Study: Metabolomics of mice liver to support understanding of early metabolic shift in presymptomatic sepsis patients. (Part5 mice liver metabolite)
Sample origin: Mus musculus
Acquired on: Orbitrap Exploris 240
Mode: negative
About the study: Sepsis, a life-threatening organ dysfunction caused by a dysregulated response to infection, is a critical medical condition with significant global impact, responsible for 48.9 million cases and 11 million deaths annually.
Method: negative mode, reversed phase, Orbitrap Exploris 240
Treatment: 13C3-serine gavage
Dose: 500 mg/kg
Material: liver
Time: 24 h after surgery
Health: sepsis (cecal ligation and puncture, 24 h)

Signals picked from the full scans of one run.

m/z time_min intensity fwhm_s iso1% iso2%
191.946 11.06 4.0e4 9 - -
582.881 11.06 3.5e4 19 - -
154.974 11.07 3.5e4 13 - -
544.819 11.08 4.0e4 32 - -
165.894 11.10 5.9e4 5 - -
260.902 11.10 4.0e4 16 - -
102.934 11.11 7.9e4 14 - -
346.864 11.11 5.0e4 101 - -
172.894 11.11 4.1e4 22 - -
556.720 11.11 4.1e4 45 - -
219.951 11.13 1.1e5 7 - -
224.909 11.14 4.7e4 19 - -
372.901 11.15 3.8e4 10 - -
276.896 11.15 3.6e4 12 - -
579.813 11.15 3.4e4 18 - -
619.767 11.16 5.6e4 26 - -
191.932 11.16 5.4e4 131 - -
539.826 11.16 3.5e4 12 - -
124.891 11.18 3.9e4 18 - -
544.819 11.18 3.8e4 13 - -
748.724 11.18 3.6e4 10 - -
204.974 11.18 3.5e4 20 - -
141.936 11.18 3.5e4 4 - -
478.777 11.19 5.1e4 118 - -
284.878 11.20 3.9e4 14 - -
209.918 11.20 3.8e4 18 - -
522.776 11.21 3.9e4 7 - -
248.922 11.21 3.8e4 11 - -
384.874 11.23 3.9e4 45 - -
147.942 11.25 3.7e4 14 - -
102.933 11.26 6.8e4 3 - -
294.869 11.26 5.0e4 293 - -
178.904 11.26 3.9e4 13 - -
468.816 11.26 3.7e4 64 - -
212.921 11.27 5.9e4 29 - -
130.984 11.27 4.4e4 25 - -
214.880 11.27 3.8e4 15 - -
201.867 11.28 5.1e4 7 - -
178.961 11.28 3.7e4 21 - -
654.720 11.28 3.7e4 11 - -
131.944 11.28 3.5e4 14 - -
223.901 11.29 1.4e5 25 - -
357.922 11.29 4.1e4 67 - -
218.952 11.29 3.7e4 31 - -
342.825 11.29 3.4e4 15 - -
522.776 11.30 3.5e4 8 - -
173.876 11.31 4.0e4 18 - -
407.879 11.31 3.6e4 35 - -
518.831 11.31 3.4e4 50 - -
660.824 11.32 5.6e4 111 - -
553.876 11.32 3.7e4 29 - -
102.934 11.33 8.4e4 5 - -
517.779 11.33 3.8e4 7 - -
530.792 11.34 4.2e4 3 - -
350.858 11.35 5.7e4 13 - -
233.890 11.35 4.6e4 48 - -
464.803 11.35 3.6e4 34 - -
657.717 11.35 3.5e4 18 - -
318.798 11.35 3.5e4 7 - -
102.933 11.37 6.7e4 4 - -
278.890 11.37 4.8e4 297 - -
216.870 11.37 4.6e4 27 - -
624.707 11.37 3.8e4 7 - -
250.884 11.38 4.4e4 16 - -
159.887 11.39 3.5e4 42 - -
184.890 11.40 4.0e4 56 - -
238.859 11.40 4.0e4 32 - -
738.768 11.41 5.0e4 9 - -
385.163 11.41 3.8e4 16 - -
417.849 11.42 3.6e4 9 - -
219.951 11.43 1.2e5 15 - -
312.836 11.43 4.3e4 6 - -
582.881 11.43 4.3e4 26 - -
397.138 11.43 4.3e4 7 - -
197.924 11.43 4.0e4 3 - -
235.827 11.43 3.9e4 9 - -
384.161 11.44 1.7e5 7 - -
200.859 11.44 1.1e5 4 - -
183.856 11.44 8.8e4 3 - -
201.867 11.44 4.8e4 7 - -
114.949 11.44 4.5e4 7 - -
182.902 11.44 4.1e4 56 - -
199.851 11.44 3.6e4 4 - -
290.890 11.44 3.5e4 10 - -
102.934 11.45 8.4e4 11 - -
365.884 11.45 4.7e4 13 - -
228.897 11.45 4.1e4 5 - -
231.871 11.45 4.0e4 46 - -
288.937 11.47 4.3e4 38 - -
474.781 11.47 3.9e4 53 - -
544.819 11.47 3.5e4 15 - -
860.677 11.47 3.5e4 5 - -
89.941 11.48 4.6e4 5 - -
188.888 11.49 4.1e4 36 - -
274.960 11.50 3.9e4 21 - -
611.718 11.51 4.6e4 35 - -
172.894 11.51 4.0e4 24 - -
204.974 11.51 4.0e4 11 - -
462.878 11.52 6.3e4 11 - -
538.802 11.52 3.6e4 12 - -
289.895 11.53 4.3e4 87 - -
141.936 11.54 3.5e4 17 - -
350.858 11.54 3.4e4 9 - -
156.895 11.56 3.5e4 30 - -
271.228 11.57 5.3e4 5 - -
604.792 11.57 5.2e4 12 - -
257.920 11.57 4.9e4 45 - -
654.806 11.57 3.8e4 22 - -
489.826 11.60 4.8e4 16 - -
860.677 11.60 4.1e4 14 - -
483.792 11.60 3.7e4 4 - -
259.872 11.61 6.1e4 8 - -
271.874 11.61 6.1e4 45 - -
146.884 11.61 4.6e4 58 - -
114.949 11.61 4.4e4 14 - -
678.797 11.61 4.0e4 7 - -
507.876 11.61 3.9e4 64 - -
159.947 11.61 3.6e4 3 - -
397.138 11.61 3.4e4 9 - -
486.787 11.62 4.8e4 38 - -
557.871 11.62 4.7e4 148 - -
302.874 11.62 4.7e4 125 - -
327.831 11.62 4.1e4 11 - -
417.849 11.62 4.1e4 8 - -
297.925 11.62 3.9e4 64 - -
748.724 11.63 3.8e4 5 - -
178.961 11.63 3.8e4 9 - -
191.946 11.63 3.5e4 8 - -
175.962 11.65 7.5e4 47 - -
579.813 11.65 3.6e4 14 - -
170.833 11.67 4.1e4 43 - -
766.696 11.67 3.9e4 5 - -
339.233 11.68 4.0e4 5 - -
266.896 11.68 4.0e4 82 - -
463.891 11.70 4.8e4 30 - -
305.870 11.70 4.2e4 91 - -
778.711 11.70 3.9e4 30 - -
200.859 11.71 1.5e5 3 - -
223.901 11.71 1.3e5 14 - -
418.846 11.71 4.6e4 13 - -
251.915 11.71 4.6e4 55 - -
519.778 11.71 4.6e4 45 - -
367.877 11.71 4.2e4 54 - -
630.764 11.71 4.1e4 16 - -
202.929 11.71 4.0e4 38 - -
176.949 11.71 4.0e4 20 - -
171.947 11.72 4.3e4 11 - -
128.871 11.72 3.4e4 15 - -
308.864 11.73 4.0e4 29 - -
624.707 11.73 3.7e4 15 - -
372.901 11.73 3.6e4 39 - -
218.952 11.73 3.5e4 16 - -
793.691 11.74 5.0e4 17 - -
157.863 11.74 4.0e4 34 - -
522.776 11.74 3.4e4 9 - -
199.887 11.75 3.6e4 11 - -
670.029 11.76 6.0e4 5 - -
250.884 11.76 4.2e4 37 - -
147.942 11.76 3.6e4 22 - -
200.859 11.77 1.7e5 5 - -
134.895 11.77 1.7e5 4 - -
338.874 11.77 1.6e5 4 - -
241.914 11.77 1.6e5 5 - -
515.823 11.77 1.5e5 4 26 -
219.951 11.77 1.4e5 21 - -
212.911 11.77 1.3e5 4 - -
121.905 11.77 1.1e5 5 - -
660.710 11.77 9.3e4 8 - -
680.058 11.77 9.1e4 6 67 44
350.858 11.77 8.2e4 7 - -
201.867 11.77 8.1e4 8 - -
235.827 11.77 7.3e4 6 - -
561.865 11.77 6.9e4 7 - -
527.808 11.77 6.8e4 13 - -
142.929 11.77 6.4e4 7 - -
136.892 11.77 5.9e4 9 - -
262.858 11.77 5.9e4 14 - -
259.872 11.77 5.4e4 12 - -
672.027 11.77 5.2e4 4 - -
244.884 11.77 5.0e4 16 - -
102.942 11.77 4.9e4 5 - -
385.163 11.77 4.5e4 8 - -
120.908 11.77 4.0e4 5 - -
189.940 11.77 3.8e4 14 - -
143.914 11.77 3.8e4 9 - -
98.939 11.78 1.6e5 5 - -
482.811 11.78 3.7e4 19 - -
657.717 11.78 3.5e4 16 - -
223.901 11.79 1.3e5 9 - -
83.931 11.79 9.8e4 7 - -
550.799 11.79 6.4e4 9 - -
285.853 11.79 4.4e4 10 - -
203.074 11.79 4.3e4 10 - -
611.717 11.79 4.2e4 50 - -
136.906 11.79 4.1e4 128 - -
230.905 11.79 4.0e4 11 - -
147.935 11.79 3.6e4 8 - -
517.779 11.79 3.6e4 13 - -
369.877 11.80 3.6e4 12 - -
248.922 11.80 3.5e4 5 - -
748.724 11.83 3.6e4 7 - -
219.950 11.84 9.8e4 3 - -
89.941 11.84 4.6e4 29 - -
738.767 11.85 4.6e4 62 - -
270.971 11.85 3.8e4 19 - -
498.850 11.85 3.6e4 14 - -
228.897 11.86 3.6e4 24 - -
117.000 11.87 3.5e4 7 - -
390.872 11.88 4.2e4 28 - -
342.854 11.89 4.1e4 55 - -
191.946 11.89 3.5e4 12 - -
223.901 11.90 1.0e5 13 - -
102.934 11.90 9.6e4 20 - -
294.880 11.90 4.9e4 56 - -
147.939 11.90 4.0e4 26 - -
212.921 11.93 5.2e4 30 - -
86.947 11.94 5.1e4 13 - -
288.936 11.94 4.1e4 26 - -
141.936 11.94 3.8e4 16 - -
463.890 11.95 4.7e4 39 - -
657.717 11.95 3.5e4 8 - -
309.857 11.97 4.1e4 11 - -
260.902 11.97 3.8e4 20 - -
233.890 11.97 3.6e4 24 - -
362.941 11.99 5.7e4 15 - -
209.919 11.99 3.9e4 18 - -
155.897 11.99 3.8e4 13 - -
402.867 12.01 4.6e4 125 - -
418.846 12.02 3.7e4 12 - -
289.895 12.04 4.7e4 36 - -
356.130 12.04 4.5e4 5 - -
793.690 12.06 4.1e4 31 - -
172.894 12.08 4.2e4 27 - -
619.767 12.08 4.1e4 38 - -
339.807 12.08 3.7e4 30 - -
462.878 12.09 8.5e4 7 - -
522.776 12.09 4.1e4 20 - -
166.994 12.10 4.6e4 26 - -
672.781 12.10 3.9e4 15 - -
223.901 12.11 1.4e5 9 - -
426.829 12.11 4.7e4 76 - -
385.163 12.11 4.2e4 5 - -
136.892 12.11 4.1e4 7 - -
184.890 12.11 3.8e4 26 - -
182.902 12.11 3.6e4 9 - -
526.810 12.12 3.8e4 39 - -
690.750 12.12 3.6e4 7 - -
102.933 12.13 8.3e4 11 - -
230.905 12.13 3.7e4 12 - -
407.879 12.13 3.7e4 34 - -
297.925 12.13 3.5e4 33 - -
149.004 12.15 4.5e4 42 - -
518.831 12.15 4.1e4 22 - -
231.871 12.15 4.0e4 12 - -
308.863 12.16 4.6e4 7 - -
544.818 12.16 3.8e4 43 - -
131.935 12.16 3.7e4 21 - -
553.876 12.17 3.5e4 15 - -
606.039 12.18 4.3e4 5 - -
330.899 12.18 3.4e4 21 - -
200.859 12.19 2.1e5 3 - -
223.901 12.19 1.6e5 92 - -
212.911 12.19 1.6e5 7 - -
219.951 12.19 1.4e5 30 - -
406.862 12.19 1.1e5 7 - -
241.914 12.19 9.4e4 13 - -
235.827 12.19 8.0e4 10 - -
342.825 12.19 5.9e4 9 - -
285.853 12.19 5.3e4 67 - -
197.924 12.19 4.6e4 9 - -
174.952 12.19 4.5e4 29 - -
384.874 12.19 4.4e4 25 - -
176.949 12.19 4.4e4 50 - -
102.942 12.19 4.4e4 6 - -
165.894 12.19 4.2e4 13 - -
245.856 12.19 4.0e4 8 - -
202.929 12.19 3.8e4 17 - -
367.877 12.19 3.5e4 12 - -
421.842 12.21 3.8e4 4 - -
180.919 12.21 3.7e4 5 - -
333.865 12.21 3.7e4 17 - -
507.876 12.21 3.6e4 3 - -
126.874 12.22 5.5e4 57 - -
124.891 12.22 5.1e4 28 - -
304.914 12.22 4.9e4 9 - -
86.947 12.23 4.5e4 16 - -
216.870 12.23 4.5e4 43 - -
280.869 12.23 4.2e4 6 - -
146.884 12.24 3.8e4 59 - -
200.859 12.25 2.3e5 3 - -
515.823 12.25 1.4e5 7 - -
527.808 12.25 1.1e5 3 - -
500.785 12.25 9.4e4 9 - -
597.790 12.25 6.1e4 9 - -
225.799 12.25 5.4e4 6 - -
201.867 12.25 5.3e4 18 - -
297.864 12.25 5.2e4 7 - -
142.929 12.25 5.0e4 14 - -
552.794 12.25 4.0e4 6 - -
437.814 12.25 4.0e4 4 - -
181.908 12.25 3.5e4 24 - -
353.849 12.27 7.0e4 17 - -
274.960 12.32 3.8e4 20 - -
324.908 12.32 3.4e4 11 - -
525.771 12.33 3.5e4 5 - -
350.858 12.35 8.6e4 7 - -
175.962 12.35 7.1e4 31 - -
141.936 12.35 6.0e4 9 - -
251.938 12.35 5.9e4 36 - -
747.692 12.35 5.6e4 90 - -
262.858 12.35 5.1e4 46 - -
365.884 12.35 5.0e4 80 - -
482.811 12.35 4.5e4 53 - -
369.878 12.35 4.2e4 11 - -
579.812 12.35 4.0e4 28 - -
165.894 12.35 3.9e4 7 - -
236.879 12.35 3.8e4 12 - -
157.863 12.35 3.7e4 6 - -
189.940 12.35 3.4e4 7 - -
102.934 12.36 8.1e4 12 - -
462.878 12.37 7.1e4 14 - -
238.858 12.37 3.6e4 5 - -
219.951 12.39 1.1e5 5 - -
312.172 12.39 4.8e4 41 - -
522.776 12.39 3.9e4 11 - -
464.803 12.40 4.5e4 29 - -
216.870 12.40 4.2e4 21 - -
306.859 12.40 4.0e4 7 - -
292.883 12.41 4.1e4 33 - -
672.780 12.41 3.7e4 14 - -
464.164 12.42 9.9e4 7 28 33
454.135 12.42 6.0e4 7 - -
456.132 12.42 3.8e4 7 - -
114.949 12.42 3.4e4 17 - -
474.192 12.43 7.8e4 9 - -
342.854 12.43 4.3e4 76 - -
212.921 12.44 6.7e4 14 - -
324.846 12.44 4.1e4 5 - -
130.984 12.44 3.6e4 28 - -
178.904 12.44 3.6e4 12 - -
304.915 12.45 5.4e4 4 - -
204.018 12.46 4.7e4 41 - -
159.887 12.46 4.2e4 20 - -
597.790 12.47 5.2e4 4 - -
147.935 12.47 4.4e4 41 - -
667.703 12.47 4.0e4 3 - -
561.865 12.47 3.7e4 19 - -
186.113 12.47 3.7e4 15 - -
624.708 12.48 4.4e4 53 - -
228.897 12.48 4.3e4 34 - -
455.786 12.48 3.9e4 34 - -
327.831 12.50 5.2e4 91 - -
556.720 12.50 3.6e4 9 - -
219.951 12.51 1.1e5 7 - -
172.894 12.53 5.3e4 15 - -
616.767 12.53 4.1e4 7 - -
488.779 12.53 4.1e4 9 - -
318.798 12.53 3.9e4 17 - -
319.890 12.53 3.8e4 20 - -
238.858 12.53 3.5e4 7 - -
498.850 12.53 3.4e4 8 - -
128.871 12.54 4.0e4 12 - -
417.849 12.54 4.0e4 7 - -
186.853 12.54 4.0e4 6 - -
519.778 12.54 3.9e4 14 - -
187.873 12.55 4.1e4 4 - -
173.876 12.55 4.0e4 32 - -
418.846 12.56 3.9e4 5 - -
517.779 12.56 3.7e4 33 - -
372.901 12.57 4.2e4 28 - -
218.952 12.57 3.9e4 11 - -
178.961 12.58 3.5e4 11 - -
200.859 12.59 8.8e4 5 - -
127.942 12.59 6.1e4 13 - -
312.837 12.59 5.5e4 5 - -
297.925 12.59 4.5e4 44 - -
385.163 12.59 4.5e4 18 - -
225.799 12.59 4.4e4 8 - -
141.936 12.59 4.0e4 3 - -
342.825 12.61 4.8e4 11 - -
397.138 12.61 4.0e4 5 - -
527.808 12.61 3.7e4 10 - -
557.813 12.61 3.6e4 13 - -
256.868 12.62 4.4e4 26 - -
224.909 12.63 4.4e4 9 - -
184.890 12.64 4.0e4 15 - -
679.705 12.66 3.6e4 26 - -
550.799 12.67 4.3e4 18 - -
195.855 12.68 4.2e4 5 - -
597.790 12.68 4.0e4 7 - -
202.929 12.68 3.6e4 3 - -
754.740 12.69 4.3e4 27 - -
793.691 12.70 4.1e4 20 - -
233.890 12.70 3.9e4 28 - -
102.933 12.72 8.9e4 14 - -
221.842 12.73 3.7e4 13 - -
147.935 12.75 3.5e4 22 - -
200.859 12.76 9.3e4 4 - -
201.867 12.76 4.5e4 13 - -
259.872 12.76 4.3e4 10 - -
